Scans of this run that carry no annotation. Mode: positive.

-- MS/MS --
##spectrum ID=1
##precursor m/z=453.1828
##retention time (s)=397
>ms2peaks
453.1831|100; 451.2926|4; 451.2555|3; 450.2833|2; 450.2485|3
419.1716|3; 387.1628|2; 369.1552|5; 313.1581|5; 295.0676|3
173.0795|3; 163.1312|4; 157.0847|5; 155.0685|15; 154.9308|2
145.1214|2; 105.0340|4; 89.0572|3

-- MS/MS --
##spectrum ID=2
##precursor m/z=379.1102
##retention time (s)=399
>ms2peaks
379.1138|4; 377.2578|4; 377.2338|2; 369.1940|4; 355.2099|6
353.2004|3; 351.1761|3; 339.1505|2; 338.2036|3; 337.2020|17
335.1836|3; 319.1941|2; 263.0750|3; 164.0771|10; 163.0733|100
106.0353|6; 105.0324|60; 95.0485|3

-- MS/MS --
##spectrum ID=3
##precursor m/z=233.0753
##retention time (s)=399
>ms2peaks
231.0888|2; 219.0122|2; 217.0224|2; 216.0240|7; 215.0198|100
198.0139|9; 197.0098|81; 184.0003|2; 180.0027|5; 178.9997|47
161.9942|1; 160.9896|25; 117.0009|4; 106.0366|8; 105.0331|71
95.0475|6; 77.0387|7; 56.9678|3

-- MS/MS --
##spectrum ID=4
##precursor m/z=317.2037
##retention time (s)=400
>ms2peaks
317.2043|3; 215.0199|4; 197.0109|2; 179.0006|2; 165.0618|1
163.1459|1; 155.0662|1; 150.0614|12; 149.0577|100; 149.0148|1
106.0347|4; 105.0329|41; 95.0481|2

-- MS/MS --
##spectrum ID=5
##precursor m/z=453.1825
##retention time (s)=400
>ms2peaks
453.1820|100; 451.2989|2; 450.2877|1; 337.2020|1; 332.1516|4
331.1479|17; 317.1944|2; 217.1046|2; 197.0079|1; 165.0924|1
163.1304|3; 163.0730|3; 157.0844|2; 155.0687|7; 145.1209|1
111.0417|1; 105.0311|3; 89.0592|2

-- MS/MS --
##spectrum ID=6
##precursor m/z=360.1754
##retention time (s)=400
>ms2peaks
341.0654|1; 319.0453|1; 255.0500|1; 233.0304|1; 215.0198|19
197.0093|14; 178.9993|9; 164.0765|7; 163.0731|87; 160.9888|4
106.0358|7; 105.0323|100; 95.0483|2; 77.0385|1

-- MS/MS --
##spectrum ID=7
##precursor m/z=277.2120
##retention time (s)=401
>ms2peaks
273.1324|8; 233.0329|7; 229.0694|4; 216.0244|6; 215.0198|100
202.0110|4; 199.0427|12; 198.0149|7; 197.0099|88; 178.9984|58
160.9901|28; 159.1172|5; 133.1001|4; 109.1016|4; 107.0841|7
105.0323|9; 95.0841|5; 81.0685|6

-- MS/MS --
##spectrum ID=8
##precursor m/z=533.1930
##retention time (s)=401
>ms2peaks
522.1434|9; 521.1404|32; 505.1341|6; 504.1339|29; 503.1306|89
400.1092|11; 399.1057|48; 381.0954|16; 363.1256|10; 362.1229|82
301.1048|30; 215.0195|14; 197.0092|9; 178.9988|6; 164.0763|12
163.0731|100; 106.0353|8; 105.0322|95

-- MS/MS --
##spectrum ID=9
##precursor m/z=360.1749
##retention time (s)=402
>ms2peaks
341.0655|1; 319.0433|1; 295.0821|1; 255.0505|1; 237.0398|1
233.0299|1; 216.0232|2; 215.0194|21; 198.0121|1; 197.0095|16
178.9988|9; 164.0763|7; 163.0731|82; 160.9889|4; 106.0354|6
105.0322|100; 95.0482|2; 77.0385|2

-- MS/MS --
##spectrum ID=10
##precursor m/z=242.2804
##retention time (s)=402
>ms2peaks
242.2807|34; 216.0240|7; 215.0180|94; 199.0076|4; 198.0112|10
197.0104|72; 191.0117|4; 180.0026|4; 178.9984|59; 168.9904|6
160.9896|28; 150.9827|16; 116.9991|5; 106.0361|7; 105.0326|100
95.0483|12; 77.0384|5; 71.0862|4

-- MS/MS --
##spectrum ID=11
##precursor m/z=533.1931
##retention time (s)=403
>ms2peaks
522.1434|9; 521.1403|28; 505.1346|6; 504.1335|30; 503.1304|93
400.1091|11; 399.1052|46; 381.0948|15; 363.1258|12; 362.1225|81
301.1050|29; 215.0190|11; 197.0091|9; 178.9984|6; 164.0760|12
163.0729|100; 106.0354|8; 105.0320|94

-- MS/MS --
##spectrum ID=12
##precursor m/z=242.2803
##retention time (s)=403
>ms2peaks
242.2799|28; 239.0299|4; 233.0277|6; 216.0215|12; 215.0201|100
209.0215|4; 198.0152|4; 197.0087|64; 180.0019|5; 178.9982|38
168.9892|5; 160.9885|18; 150.9824|14; 116.9952|5; 106.0329|6
105.0331|77; 95.0493|10; 77.0389|11

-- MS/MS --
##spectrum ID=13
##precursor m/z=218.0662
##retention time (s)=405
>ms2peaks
216.0192|7; 215.0203|100; 197.0095|95; 189.0376|5; 178.9991|47
168.9891|5; 161.9939|4; 160.9892|32; 150.9813|7; 116.9990|8
106.0340|5; 105.0322|92; 95.0476|16; 77.0386|13; 56.9656|6

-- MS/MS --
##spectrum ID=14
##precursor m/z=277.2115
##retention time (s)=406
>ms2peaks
273.1345|7; 233.0297|6; 229.0344|4; 216.0246|9; 215.0193|100
197.0095|68; 183.0316|4; 181.0348|5; 179.9963|4; 178.9983|51
160.9877|18; 133.1006|4; 131.0006|5; 117.0001|9; 105.0338|9
93.0690|6; 81.0707|7; 81.0317|8

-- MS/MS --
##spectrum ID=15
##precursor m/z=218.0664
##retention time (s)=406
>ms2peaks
216.0249|10; 215.0192|100; 198.0132|5; 197.0091|72; 184.0012|4
179.9994|4; 178.9989|50; 168.9887|4; 163.0708|4; 160.9877|26
150.9828|6; 133.0158|5; 116.9989|7; 106.0375|4; 105.0332|84
95.0476|12; 77.0377|14

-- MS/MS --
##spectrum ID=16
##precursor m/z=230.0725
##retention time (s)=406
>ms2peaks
216.0238|4; 215.0194|100; 211.0244|2; 198.0124|3; 197.0094|79
184.0014|2; 180.0027|2; 178.9986|47; 165.9908|2; 163.0730|4
161.9926|1; 160.9886|22; 116.9985|5; 106.0358|3; 105.0326|89
95.0481|10; 77.0384|7; 56.9673|2

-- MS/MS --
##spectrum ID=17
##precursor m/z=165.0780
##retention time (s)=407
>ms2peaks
163.0722|1; 106.0367|11; 105.0338|100; 96.0516|3; 95.0482|31
84.9599|1; 78.0413|3; 77.0382|25

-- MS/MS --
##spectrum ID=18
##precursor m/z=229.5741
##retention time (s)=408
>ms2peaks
217.0713|3; 216.0223|5; 215.0196|100; 203.0563|2; 198.0132|6
197.0090|77; 179.9987|2; 178.9988|50; 163.0736|4; 160.9885|22
131.0010|2; 116.9995|4; 112.9876|2; 106.0353|4; 105.0326|88
95.0481|14; 77.0381|5; 56.9684|2

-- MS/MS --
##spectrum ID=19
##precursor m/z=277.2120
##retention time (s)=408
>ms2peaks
274.1375|6; 273.1327|23; 271.1185|12; 256.1260|5; 255.1205|9
231.0861|6; 215.0195|100; 199.0383|5; 198.0141|8; 197.0096|54
178.9983|42; 160.9889|25; 133.0978|6; 109.0993|7; 105.0703|10
93.0677|8; 91.0522|8; 81.0684|8

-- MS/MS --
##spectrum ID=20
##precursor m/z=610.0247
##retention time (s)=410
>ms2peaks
610.0238|100; 608.3533|22; 608.0172|22; 607.4264|3; 606.4245|4
495.2518|3; 451.2298|4; 407.2022|3; 365.1355|2; 291.2313|2
267.1547|3; 247.2055|4; 177.1122|4; 166.0902|2; 144.0767|3
133.0858|6; 121.0644|2; 89.0603|4

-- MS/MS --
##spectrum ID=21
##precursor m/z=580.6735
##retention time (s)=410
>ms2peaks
580.6730|100; 579.0013|27; 578.8664|3; 578.6669|31; 578.3620|5
495.2556|3; 451.2269|4; 407.2039|4; 363.1756|2; 291.2315|2
247.2052|4; 188.1039|1; 177.1118|4; 166.0895|2; 144.0769|3
133.0859|7; 121.0641|2; 89.0601|4

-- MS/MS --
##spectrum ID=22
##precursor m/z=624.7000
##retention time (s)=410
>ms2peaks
624.6990|44; 623.0291|26; 622.6926|9; 622.0272|100; 558.0150|3
540.0049|10; 477.9875|4; 475.9926|2; 455.9848|2; 451.2297|2
413.9748|2; 407.2013|2; 393.9679|2; 247.2069|2; 177.1115|2
144.0765|2; 133.0854|3; 89.0596|2

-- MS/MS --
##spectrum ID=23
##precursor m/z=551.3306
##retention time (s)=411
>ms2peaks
551.3299|100; 549.6581|39; 549.3237|44; 548.3824|2; 539.2889|2
495.2630|4; 451.2350|5; 407.2081|5; 363.1826|2; 291.2355|3
251.0828|3; 247.2086|4; 177.1143|5; 166.0923|2; 144.0788|3
133.0877|7; 121.0662|4; 89.0614|7

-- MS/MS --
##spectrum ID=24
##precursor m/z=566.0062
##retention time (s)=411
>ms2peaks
566.0053|100; 564.3337|35; 564.0001|35; 563.5014|3; 563.4088|4
563.3613|2; 562.5006|2; 562.4086|3; 495.2620|4; 451.2355|5
407.2080|5; 247.2082|4; 177.1144|5; 166.0915|3; 144.0789|3
133.0875|7; 121.0664|3; 89.0612|5

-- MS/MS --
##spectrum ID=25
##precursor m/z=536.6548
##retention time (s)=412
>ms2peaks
536.6538|100; 534.9836|54; 534.8484|8; 534.6478|67; 534.3462|13
495.2635|4; 451.2357|7; 407.2100|6; 363.1843|3; 337.2084|2
277.0993|3; 251.0834|4; 247.2090|6; 177.1148|5; 144.0779|3
133.0878|10; 121.0659|5; 89.0613|8

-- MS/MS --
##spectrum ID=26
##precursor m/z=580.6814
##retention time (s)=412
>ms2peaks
580.6809|100; 579.0095|27; 578.8705|3; 578.6753|32; 578.3702|5
495.2605|3; 451.2353|5; 407.2092|4; 363.1821|2; 337.2090|3
291.2358|2; 247.2089|4; 177.1140|4; 166.0932|2; 144.0787|3
133.0879|7; 121.0661|3; 89.0613|4

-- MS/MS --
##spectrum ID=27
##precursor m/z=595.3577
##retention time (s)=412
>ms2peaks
595.3584|100; 593.6845|20; 593.3509|23; 592.3571|3; 496.2715|1
495.2619|2; 451.2339|4; 407.2099|3; 291.2346|2; 251.0809|1
247.2077|3; 177.1137|4; 166.0928|2; 165.0923|1; 144.0783|4
133.0873|5; 121.0652|2; 89.0614|5

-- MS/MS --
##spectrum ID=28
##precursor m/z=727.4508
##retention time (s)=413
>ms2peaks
727.4513|100; 725.4493|2; 724.9446|3; 724.4423|4; 495.2660|1
451.2389|2; 407.2116|1; 291.2376|2; 247.2106|2; 210.1218|1
188.1073|1; 177.1156|2; 166.0937|1; 165.0938|1; 144.0804|2
133.0885|3; 121.0671|1; 89.0619|2

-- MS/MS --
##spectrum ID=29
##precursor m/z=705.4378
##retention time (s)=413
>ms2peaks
705.4375|100; 703.4338|2; 702.9318|4; 702.4280|4; 495.2655|1
451.2386|1; 407.2127|1; 365.1435|1; 337.2119|1; 291.2377|2
247.2104|2; 188.1070|1; 177.1161|2; 166.0936|1; 144.0802|2
133.0889|3; 121.0672|1; 89.0625|2

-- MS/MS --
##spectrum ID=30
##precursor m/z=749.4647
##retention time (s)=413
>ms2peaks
749.4651|100; 747.4642|2; 746.9613|3; 746.4555|4; 495.2645|1
451.2393|2; 407.2125|1; 291.2374|2; 247.2105|3; 221.1436|1
210.1218|1; 188.1073|1; 177.1157|2; 166.0937|2; 144.0802|2
133.0886|4; 121.0675|1; 89.0620|2

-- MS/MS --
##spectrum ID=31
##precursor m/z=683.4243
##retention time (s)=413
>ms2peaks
683.4242|100; 681.9208|1; 681.4197|2; 680.9167|4; 680.4151|5
495.2657|1; 451.2392|1; 407.2109|1; 291.2378|2; 247.2107|2
188.1072|1; 177.1156|2; 166.0940|1; 165.0941|1; 144.0801|1
133.0886|3; 121.0675|1; 89.0618|2

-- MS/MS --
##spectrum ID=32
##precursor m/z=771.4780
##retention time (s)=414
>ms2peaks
771.4791|100; 769.4854|3; 768.9792|4; 768.4705|3; 495.2667|1
451.2384|2; 407.2133|1; 291.2381|2; 247.2103|3; 221.1429|1
210.1222|1; 188.1081|1; 177.1161|2; 166.0942|2; 147.0844|1
144.0800|2; 133.0886|4; 89.0620|2

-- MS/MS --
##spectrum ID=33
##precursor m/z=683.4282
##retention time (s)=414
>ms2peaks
683.4282|100; 681.9225|1; 681.4251|2; 680.9224|4; 680.4178|5
495.2692|1; 451.2407|1; 407.2148|1; 291.2398|2; 247.2119|2
188.1077|1; 177.1169|1; 166.0949|1; 165.0959|1; 144.0812|1
133.0894|3; 121.0681|1; 89.0627|2

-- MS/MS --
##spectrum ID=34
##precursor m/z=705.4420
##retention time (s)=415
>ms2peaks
705.4416|100; 703.9387|1; 703.4378|2; 702.9359|3; 702.4327|4
495.2693|1; 451.2419|1; 407.2146|1; 365.1456|1; 291.2397|2
247.2123|2; 188.1085|1; 177.1168|2; 166.0953|1; 144.0806|2
133.0894|3; 121.0680|1; 89.0624|2

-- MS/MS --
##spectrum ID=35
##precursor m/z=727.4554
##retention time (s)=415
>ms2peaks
727.4551|100; 725.9545|1; 725.4540|2; 724.9497|4; 724.4462|4
495.2689|1; 451.2403|1; 407.2140|1; 291.2394|2; 247.2121|3
221.1437|1; 188.1087|1; 177.1167|2; 166.0947|1; 144.0809|2
133.0893|3; 121.0684|1; 89.0624|2

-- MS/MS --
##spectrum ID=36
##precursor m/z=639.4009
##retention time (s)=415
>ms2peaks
639.4001|100; 637.8957|1; 637.3937|3; 636.8936|5; 636.3903|7
495.2705|1; 451.2426|1; 407.2148|1; 337.2131|1; 291.2395|1
247.2119|2; 177.1167|2; 166.0950|1; 147.0845|1; 144.0808|1
133.0891|3; 121.0676|1; 89.0625|1

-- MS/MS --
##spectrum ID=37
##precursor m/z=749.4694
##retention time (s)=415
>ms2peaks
749.4688|100; 747.4708|2; 746.9647|4; 746.4596|4; 495.2699|1
451.2410|2; 407.2152|1; 359.3028|2; 291.2386|2; 247.2114|2
221.1436|1; 188.1080|1; 177.1168|2; 166.0947|2; 144.0809|2
133.0894|4; 121.0672|1; 89.0625|2

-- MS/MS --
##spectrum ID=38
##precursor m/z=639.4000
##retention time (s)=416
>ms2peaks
639.4003|100; 637.8973|1; 637.3948|2; 636.8935|4; 636.3917|6
495.2696|1; 451.2416|1; 407.2144|1; 337.2130|1; 291.2395|1
247.2117|2; 177.1169|1; 166.0953|1; 165.0944|1; 144.0809|1
133.0893|3; 121.0678|1; 89.0622|2

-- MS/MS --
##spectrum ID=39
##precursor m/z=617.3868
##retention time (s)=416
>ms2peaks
617.3868|100; 615.8817|1; 615.3812|2; 614.8786|5; 614.3778|7
540.0190|1; 495.2695|1; 451.2412|1; 407.2142|1; 321.2467|1
291.2390|1; 247.2124|2; 177.1173|1; 166.0952|1; 144.0809|1
133.0895|2; 121.0683|1; 89.0628|1

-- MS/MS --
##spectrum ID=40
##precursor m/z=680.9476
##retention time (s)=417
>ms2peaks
678.4667|43; 677.4623|64; 495.2700|28; 451.2411|39; 407.2154|34
365.1457|63; 337.1135|31; 291.2398|54; 248.2162|17; 247.2122|66
221.1434|18; 188.1081|19; 177.1166|53; 166.0950|29; 144.0808|51
133.0897|100; 121.0678|22; 89.0625|47

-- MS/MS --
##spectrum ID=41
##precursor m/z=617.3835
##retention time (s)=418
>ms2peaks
617.3834|100; 615.8793|1; 615.3776|2; 614.8753|4; 614.3742|6
574.3290|1; 540.0167|1; 495.2650|1; 451.2385|1; 407.2129|1
319.2307|2; 291.2359|1; 247.2107|2; 177.1161|1; 144.0796|1
133.0889|2; 121.0668|1; 89.0622|1

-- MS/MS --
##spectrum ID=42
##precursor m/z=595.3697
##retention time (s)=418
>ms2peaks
595.3696|100; 593.8638|1; 593.3650|3; 592.8624|5; 592.3605|7
552.3154|1; 495.2675|1; 451.2397|1; 407.2114|1; 291.2384|1
247.2107|2; 177.1166|1; 166.0944|1; 147.0840|1; 144.0808|1
133.0889|2; 121.0674|1; 89.0623|2

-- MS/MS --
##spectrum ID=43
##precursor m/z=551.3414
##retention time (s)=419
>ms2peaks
551.3423|100; 549.8365|1; 549.6619|1; 549.3365|4; 548.8356|5
548.3341|9; 495.2706|1; 451.2409|1; 407.2129|1; 291.2379|1
247.2110|2; 177.1162|1; 166.0943|1; 165.0943|1; 144.0794|1
133.0889|2; 121.0674|1; 89.0621|2

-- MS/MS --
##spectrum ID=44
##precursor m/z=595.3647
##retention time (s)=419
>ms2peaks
595.3646|100; 593.3586|2; 592.8573|4; 592.3558|6; 495.2633|1
451.2358|1; 407.2102|1; 291.2346|1; 247.2080|2; 177.1141|1
166.0933|1; 144.0791|1; 133.0872|2; 121.0669|1; 89.0613|1

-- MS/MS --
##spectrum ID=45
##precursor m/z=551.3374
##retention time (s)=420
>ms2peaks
551.3383|100; 549.8340|1; 549.6575|1; 549.3331|3; 548.8314|6
548.3292|7; 495.2632|1; 451.2340|1; 407.2079|1; 291.2334|1
247.2092|2; 177.1145|1; 147.0824|1; 144.0788|1; 133.0876|2
121.0659|1; 89.0612|1

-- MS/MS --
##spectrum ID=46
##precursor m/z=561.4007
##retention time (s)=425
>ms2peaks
561.4017|100; 559.3463|1; 558.3345|1; 177.1137|1; 133.0870|1
89.0602|1

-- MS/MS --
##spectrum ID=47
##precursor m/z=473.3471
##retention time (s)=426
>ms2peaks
473.3486|100; 471.2987|1; 371.2126|1; 251.0810|1; 89.0607|1

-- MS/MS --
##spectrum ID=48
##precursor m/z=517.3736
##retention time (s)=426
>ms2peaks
517.3751|100; 515.3699|3; 515.3237|2; 177.1129|1; 133.0869|1
89.0612|1

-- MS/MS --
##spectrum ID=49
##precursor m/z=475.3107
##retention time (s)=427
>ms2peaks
475.3104|48; 473.3489|100; 472.8026|6; 472.3016|7

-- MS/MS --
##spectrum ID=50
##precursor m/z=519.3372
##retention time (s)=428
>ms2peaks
519.3377|100; 517.8308|1; 517.3752|67; 516.8312|5; 516.3287|8
333.1931|1; 184.0752|2; 177.1127|1; 144.0784|1; 133.0863|2
89.0606|1

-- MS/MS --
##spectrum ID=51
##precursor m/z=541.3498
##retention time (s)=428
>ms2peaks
541.3504|100; 539.8444|1; 539.6505|1; 539.3466|3; 538.8432|5
538.3407|7; 363.1714|1; 251.0817|1; 241.2191|1; 221.1378|1
177.1136|1; 166.0910|1; 144.0785|1; 133.0876|2; 89.0609|2

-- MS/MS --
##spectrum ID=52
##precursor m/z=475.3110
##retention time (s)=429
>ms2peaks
475.3108|100; 473.8027|1; 473.3490|87; 472.8039|13; 472.3025|17
450.2886|1; 277.0999|1; 251.0826|1; 233.0714|1; 177.1124|1
133.0876|3; 89.0609|3

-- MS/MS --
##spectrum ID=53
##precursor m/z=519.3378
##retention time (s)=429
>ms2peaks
519.3376|100; 517.8343|1; 517.3754|47; 516.8309|6; 516.3296|8
277.0963|1; 251.0818|1; 221.1403|1; 184.0755|1; 177.1138|1
144.0778|1; 133.0869|2; 89.0609|1; 85.1017|1

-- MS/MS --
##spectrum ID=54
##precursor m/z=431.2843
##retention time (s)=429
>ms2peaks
431.2845|39; 429.7821|2; 429.3221|100; 428.7770|20; 428.2751|20
406.7633|1; 406.2605|2; 371.2127|1; 321.1252|1; 303.1116|1
277.0975|3; 251.0814|4; 233.0720|2; 207.0559|2; 133.0865|2
89.0605|2

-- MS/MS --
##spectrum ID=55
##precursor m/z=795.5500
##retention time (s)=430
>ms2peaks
795.5510|100; 793.5356|2

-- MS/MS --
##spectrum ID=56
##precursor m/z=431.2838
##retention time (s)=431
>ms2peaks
431.2842|44; 429.7774|3; 429.3223|100; 428.7773|32; 428.2752|31
409.1778|1; 406.7648|3; 406.2625|4; 365.1499|1; 321.1236|2
277.0959|4; 251.0823|5; 233.0703|4; 207.0553|3; 163.0289|1
161.0671|1; 133.0867|2; 89.0601|2

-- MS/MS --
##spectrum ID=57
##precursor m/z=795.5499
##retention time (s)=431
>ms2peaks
795.5505|100; 793.5342|1

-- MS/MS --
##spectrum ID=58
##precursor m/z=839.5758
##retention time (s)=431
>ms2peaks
839.5772|100; 837.5621|1

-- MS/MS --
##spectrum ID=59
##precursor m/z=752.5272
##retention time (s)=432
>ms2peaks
752.5275|100; 750.5111|2; 749.5078|3

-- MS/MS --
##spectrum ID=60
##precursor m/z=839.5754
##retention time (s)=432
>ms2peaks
839.5768|100; 837.5587|1

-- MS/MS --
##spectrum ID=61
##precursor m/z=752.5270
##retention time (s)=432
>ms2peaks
752.5270|100; 749.5081|2

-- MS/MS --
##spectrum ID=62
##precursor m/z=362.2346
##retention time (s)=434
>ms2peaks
362.2350|100; 340.7235|4; 340.2229|12; 321.1235|9; 303.1148|4
277.0975|14; 271.1330|6; 251.0822|18; 233.0713|10; 227.1056|3
225.0659|4; 207.0552|15; 189.0436|5; 183.0782|4; 181.0402|4
163.0282|5; 161.0673|7; 145.0170|3

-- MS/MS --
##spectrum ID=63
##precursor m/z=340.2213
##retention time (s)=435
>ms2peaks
340.2217|100; 321.1238|11; 318.2090|12; 303.1173|6; 277.0980|22
251.0820|28; 249.1185|4; 233.0709|14; 227.1049|5; 207.0557|21
205.0935|7; 189.0451|8; 183.0784|7; 181.0402|6; 163.0766|8
163.0288|10; 161.0669|7; 105.0342|7

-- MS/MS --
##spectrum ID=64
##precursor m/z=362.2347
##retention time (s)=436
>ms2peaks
362.2354|100; 340.7230|6; 340.2237|14; 321.1245|8; 303.1151|4
277.0976|19; 271.1346|5; 251.0825|22; 233.0711|16; 227.1057|6
225.0654|5; 207.0552|18; 205.0920|5; 189.0458|5; 183.0799|4
181.0394|6; 163.0285|6; 161.0651|5

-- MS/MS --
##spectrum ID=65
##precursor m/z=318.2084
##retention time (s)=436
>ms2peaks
318.2086|100; 296.1956|8; 277.0974|27; 251.0818|36; 233.0717|25
227.1065|8; 225.0644|7; 207.0558|31; 205.0920|12; 189.0448|8
183.0796|12; 181.0400|9; 163.0282|14; 161.0670|13; 150.0642|6
149.0609|8; 145.0182|6; 105.0338|5

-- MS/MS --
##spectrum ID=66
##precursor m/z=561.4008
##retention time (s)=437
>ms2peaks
561.4021|100; 559.3811|1; 559.3483|1; 558.8445|1; 558.3459|1
133.0864|1; 89.0616|1

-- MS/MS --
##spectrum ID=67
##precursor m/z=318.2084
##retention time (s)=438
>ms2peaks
318.2087|100; 296.6976|6; 296.1959|11; 277.0978|23; 251.0818|36
233.0714|22; 227.1049|9; 225.0664|7; 207.0558|25; 205.0939|13
189.0460|8; 183.0795|13; 181.0400|8; 163.0284|13; 161.0671|10
150.0639|7; 149.0600|9; 145.0195|9

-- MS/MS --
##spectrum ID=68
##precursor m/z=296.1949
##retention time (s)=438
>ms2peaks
296.1955|100; 277.0983|39; 274.1805|14; 251.0817|59; 234.0756|6
233.0721|32; 225.0667|10; 208.0583|6; 207.0553|54; 205.0928|16
189.0442|22; 183.0794|32; 181.0382|17; 163.0282|24; 161.0669|40
145.0185|8; 139.0535|13; 119.0024|6

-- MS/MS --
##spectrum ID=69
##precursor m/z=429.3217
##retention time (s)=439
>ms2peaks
429.3222|100; 406.7646|1; 406.2596|1; 321.1236|1; 277.0981|1
251.0821|2; 233.0714|1; 207.0554|1; 133.0878|1; 89.0613|1

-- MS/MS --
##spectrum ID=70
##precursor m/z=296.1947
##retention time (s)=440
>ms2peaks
296.1956|100; 277.0986|37; 274.1826|8; 251.0813|53; 233.0713|36
225.0646|8; 207.0553|51; 205.0925|16; 189.0449|13; 183.0792|24
181.0402|19; 163.0288|19; 161.0661|20; 148.0583|8; 145.0169|9
139.0529|8; 119.0015|7; 100.9932|7

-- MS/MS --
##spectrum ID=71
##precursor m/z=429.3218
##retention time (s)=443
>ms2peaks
429.3221|100; 427.2939|1; 406.2620|1; 321.1259|1; 277.0991|1
251.0810|1; 233.0713|1; 207.0547|1

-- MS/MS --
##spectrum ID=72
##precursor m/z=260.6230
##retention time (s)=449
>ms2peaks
257.0472|36; 249.0291|12; 247.0491|10; 244.9778|14; 239.0345|14
236.9435|10; 228.9798|100; 226.9654|28; 210.9690|85; 207.0550|17
192.9590|70; 190.9437|12; 182.9747|16; 174.9471|26; 172.9539|28
164.9634|18; 154.9431|19; 136.9332|25

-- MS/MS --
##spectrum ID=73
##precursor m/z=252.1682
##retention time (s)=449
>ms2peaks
252.1668|27; 233.0703|56; 228.9788|53; 225.0655|23; 210.9689|36
207.0552|100; 192.9590|27; 189.0441|38; 181.0391|62; 163.0292|94
161.0659|88; 148.0584|23; 145.0177|40; 139.0533|54; 137.0123|25
126.0450|47; 119.0020|30; 100.9923|31

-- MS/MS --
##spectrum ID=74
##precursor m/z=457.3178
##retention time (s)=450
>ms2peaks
457.3185|100; 455.3391|6; 454.7973|1; 454.3028|1; 441.3286|1
433.2831|1; 415.2812|2; 400.3119|1; 399.3120|4; 389.2623|1
345.2316|1; 301.2057|1; 275.1888|1; 275.1104|2; 274.1793|1
252.1705|1; 230.1556|1; 207.0545|1

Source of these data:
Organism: Homo sapiens
Instrument: impact
Material: Stool
Method: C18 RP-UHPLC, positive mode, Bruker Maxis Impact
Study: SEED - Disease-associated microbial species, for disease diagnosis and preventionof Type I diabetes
